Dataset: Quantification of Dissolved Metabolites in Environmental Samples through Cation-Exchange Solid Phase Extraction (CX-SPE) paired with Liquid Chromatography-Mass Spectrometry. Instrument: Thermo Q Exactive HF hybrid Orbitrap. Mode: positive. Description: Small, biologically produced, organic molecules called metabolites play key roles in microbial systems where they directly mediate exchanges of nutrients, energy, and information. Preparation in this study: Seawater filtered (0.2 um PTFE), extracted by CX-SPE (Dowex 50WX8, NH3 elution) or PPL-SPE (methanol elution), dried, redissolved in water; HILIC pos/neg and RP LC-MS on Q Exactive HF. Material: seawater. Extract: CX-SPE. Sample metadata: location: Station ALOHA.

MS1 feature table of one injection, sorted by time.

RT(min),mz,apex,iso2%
3.45,154.061,5.7e4,-
3.45,210.185,2.1e4,-
3.45,102.067,2.1e4,-
3.47,157.134,2.0e4,-
3.47,120.066,1.9e4,-
3.48,286.202,2.1e4,-
3.50,297.050,4.5e4,-
3.50,394.058,2.6e4,-
3.50,173.071,2.1e4,-
3.51,202.108,1.8e4,-
3.53,318.123,3.1e4,-
3.53,366.211,2.3e4,-
3.55,184.133,1.8e4,-
3.56,182.970,4.4e4,-
3.56,141.102,2.6e4,-
3.56,281.150,2.3e4,-
3.56,244.118,2.2e4,-
3.56,512.504,2.2e4,-
3.56,315.218,2.1e4,-
3.56,224.092,2.1e4,-
3.56,216.124,2.0e4,-
3.56,243.134,1.9e4,-
3.58,247.063,3.0e4,-
3.58,358.234,2.6e4,-
3.58,229.199,2.6e4,-
3.58,183.113,2.0e4,-
3.58,289.176,1.8e4,-
3.58,118.069,1.7e4,-
3.59,300.202,2.4e4,-
3.59,410.184,2.1e4,-
3.59,96.058,2.1e4,-
3.59,200.128,2.1e4,-
3.59,663.454,1.8e4,-
3.61,294.134,2.6e4,-
3.62,68.050,3.3e4,-
3.62,177.114,1.9e4,-
3.64,131.082,1.0e5,-
3.64,226.122,2.5e4,-
3.64,452.322,2.2e4,-
3.64,207.113,1.9e4,-
